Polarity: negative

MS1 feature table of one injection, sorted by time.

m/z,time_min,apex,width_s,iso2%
138.874,14.54,4.1e1,9,-
467.333,14.54,1.6e1,7,-
114.933,14.54,1.1e1,5,-
915.674,14.56,3.6e1,4,-
178.865,14.56,2.4e1,15,-
944.635,14.56,1.0e1,4,-
137.009,14.57,1.7e1,11,-
329.129,14.57,1.1e1,4,-
312.737,14.57,9.4e0,2,-
125.873,14.57,7.5e0,4,-
136.874,14.58,6.4e1,24,-
138.869,14.58,3.3e1,8,-
657.417,14.59,2.3e1,4,-
506.951,14.59,1.5e1,4,-
321.218,14.59,1.2e1,3,-
118.897,14.59,1.1e1,6,-
670.513,14.60,2.1e1,4,-
180.859,14.60,2.9e1,8,-
691.392,14.60,2.4e1,8,-
481.343,14.60,1.9e1,6,-
316.726,14.60,1.9e1,4,-
685.500,14.60,1.7e1,5,-
765.625,14.60,1.1e1,7,-
406.275,14.61,3.7e1,19,-
102.947,14.61,1.3e1,5,-
199.807,14.61,1.1e1,9,-
197.813,14.62,1.8e1,3,-
210.826,14.62,1.2e1,7,-
162.838,14.63,2.1e1,16,-
102.944,14.63,1.6e1,7,-
321.210,14.63,1.1e1,4,-
218.814,14.63,1.1e1,4,-
670.496,14.64,1.9e1,5,-
328.759,14.64,1.2e1,3,-
486.293,14.65,2.1e1,3,-
161.868,14.65,1.7e1,6,-
437.333,14.65,1.5e1,7,-
325.184,14.67,4.8e1,4,-
180.863,14.67,3.3e1,6,-
137.007,14.67,1.8e1,10,-
140.870,14.67,1.5e1,4,-
324.752,14.67,1.3e1,7,-
200.847,14.68,1.1e1,5,-
163.866,14.69,1.1e1,3,-
451.330,14.70,2.9e1,7,-
919.679,14.70,2.1e1,2,-
421.221,14.70,1.8e1,6,-
890.716,14.72,2.2e1,7,-
208.826,14.72,1.9e1,8,-
118.906,14.72,1.2e1,4,-
931.685,14.72,9.1e0,5,-
159.875,14.73,1.5e1,6,-
407.270,14.74,1.9e1,4,-
873.680,14.75,2.0e1,5,-
328.767,14.75,1.2e1,4,-
697.492,14.76,2.4e1,9,-
486.273,14.76,1.8e1,5,-
171.835,14.76,1.2e1,7,-
113.929,14.76,1.1e1,4,-
324.760,14.76,1.1e1,5,-
161.866,14.76,1.6e1,4,-
1012.591,14.76,1.3e1,7,-
979.621,14.76,1.1e1,6,-
138.870,14.77,3.8e1,14,-
199.854,14.77,1.7e1,6,-
199.804,14.77,1.4e1,8,-
683.516,14.78,2.8e1,6,-
159.872,14.78,1.9e1,4,-
572.430,14.78,1.9e1,16,-
125.929,14.78,1.8e1,4,-
176.833,14.78,1.7e1,2,-
112.989,14.79,1.4e1,5,-
114.937,14.80,1.5e1,13,-
915.674,14.81,5.0e1,8,-
465.343,14.81,3.1e1,9,-
101.932,14.81,1.5e1,3,-
160.843,14.82,2.0e1,17,-
125.905,14.83,1.1e1,5,-
293.176,14.84,4.1e1,5,-
977.593,14.84,9.1e0,5,-
831.605,14.84,7.1e0,3,-
943.597,14.85,2.1e1,6,-
713.484,14.85,2.1e1,5,-
113.923,14.85,1.3e1,5,-
293.180,14.86,4.8e1,5,-
112.985,14.86,2.8e1,17,-
197.811,14.86,2.7e1,3,-
102.910,14.86,9.1e0,4,-
903.676,14.87,5.5e1,19,-
481.326,14.87,2.7e1,7,-
492.102,14.87,2.5e1,10,-
176.827,14.87,1.7e1,5,-
406.274,14.89,4.1e1,6,-
669.494,14.89,3.4e1,3,-
199.800,14.89,1.8e1,6,-
264.168,14.89,1.4e1,5,-
794.606,14.89,1.0e1,5,-
916.681,14.90,3.4e1,10,-
171.840,14.90,1.0e1,5,-
102.944,14.91,1.8e1,5,-
904.677,14.92,3.3e1,4,-
451.328,14.92,3.2e1,10,-
321.220,14.92,2.3e1,4,-
684.486,14.93,1.9e1,6,-
940.609,14.93,1.2e1,11,-
197.810,14.93,3.1e1,4,-
114.935,14.93,1.9e1,13,-
713.523,14.93,1.7e1,5,-
825.324,14.94,7.9e0,7,-
670.490,14.95,1.9e1,6,-
443.313,14.95,1.2e1,8,-
891.724,14.95,1.0e1,3,-
293.175,14.96,4.3e1,5,-
899.648,14.96,3.0e1,5,-
407.267,14.96,2.2e1,4,-
134.893,14.97,6.3e1,7,-
885.664,14.97,1.7e1,3,-
931.692,14.97,1.3e1,6,-
711.487,14.98,2.1e1,5,-
486.287,14.98,2.0e1,12,-
886.683,14.98,1.3e1,5,-
890.250,14.98,8.1e0,3,-
890.685,14.98,2.7e1,6,-
641.415,14.98,1.6e1,5,-
486.275,14.99,1.4e1,6,-
699.506,15.00,2.6e1,4,-
208.823,15.00,2.4e1,4,-
163.866,15.00,1.4e1,4,-
118.904,15.00,1.3e1,5,-
293.179,15.01,4.5e1,4,-
112.983,15.01,2.5e1,11,-
178.866,15.01,1.8e1,8,-
102.951,15.01,1.3e1,7,-
160.844,15.03,3.6e1,14,-
685.517,15.03,2.0e1,5,-
944.644,15.03,1.2e1,9,-
741.465,15.03,1.1e1,6,-
467.328,15.04,3.0e1,5,-
915.669,15.04,6.2e1,4,-
465.338,15.05,4.3e1,4,-
981.595,15.05,1.7e1,6,-
352.287,15.06,2.1e1,4,-
159.876,15.06,1.5e1,4,-
136.871,15.07,3.2e1,7,-
599.437,15.07,2.2e1,5,-
481.334,15.08,3.3e1,9,-
947.627,15.08,1.1e1,6,-
885.677,15.09,2.6e1,5,-
321.219,15.09,1.8e1,4,-
138.869,15.09,3.3e1,7,-
920.687,15.09,2.0e1,6,-
976.606,15.09,1.6e1,6,-
925.226,15.10,1.3e1,6,-
123.902,15.10,1.0e1,6,-
293.180,15.11,4.8e1,11,-
195.815,15.11,3.3e1,15,-
1014.575,15.12,2.3e1,6,-
161.867,15.12,2.0e1,6,-
433.320,15.12,1.3e1,4,-
573.452,15.12,1.3e1,6,-
641.434,15.13,3.8e1,6,-
495.320,15.13,2.6e1,5,-
352.281,15.13,1.9e1,4,-
873.677,15.14,3.5e1,7,-
199.851,15.14,3.3e1,11,-
885.664,15.14,2.9e1,4,-
941.634,15.14,1.8e1,3,-
916.685,15.15,5.8e1,6,-
162.842,15.15,3.0e1,3,-
713.189,15.15,2.1e1,6,-
609.552,15.15,1.5e1,5,-
159.867,15.15,1.1e1,6,-
144.916,15.15,1.5e1,6,-
641.420,15.16,2.9e1,6,-
174.829,15.17,6.0e1,25,-
117.926,15.17,5.8e1,20,-
979.605,15.17,2.8e1,4,-
886.686,15.18,2.1e1,4,-
140.870,15.18,1.2e1,4,-
324.761,15.18,1.2e1,4,-
890.701,15.19,5.0e1,16,-
451.329,15.19,4.4e1,8,-
325.189,15.19,3.0e1,4,-
176.832,15.19,2.4e1,5,-
308.748,15.19,1.9e1,5,-
197.812,15.20,3.7e1,5,-
138.871,15.20,2.0e1,7,-
164.836,15.20,1.6e1,3,-
125.871,15.20,1.3e1,10,-
485.284,15.20,6.1e1,19,-
1027.537,15.20,2.5e1,6,-
264.172,15.20,1.5e1,3,-
492.112,15.21,4.8e1,7,-
465.329,15.21,3.7e1,6,-
481.339,15.21,3.2e1,9,-
916.680,15.22,6.0e1,3,-
1013.561,15.22,4.2e1,10,-
1059.528,15.22,1.2e1,3,-
926.241,15.22,1.1e1,4,-
208.825,15.23,3.1e1,7,-
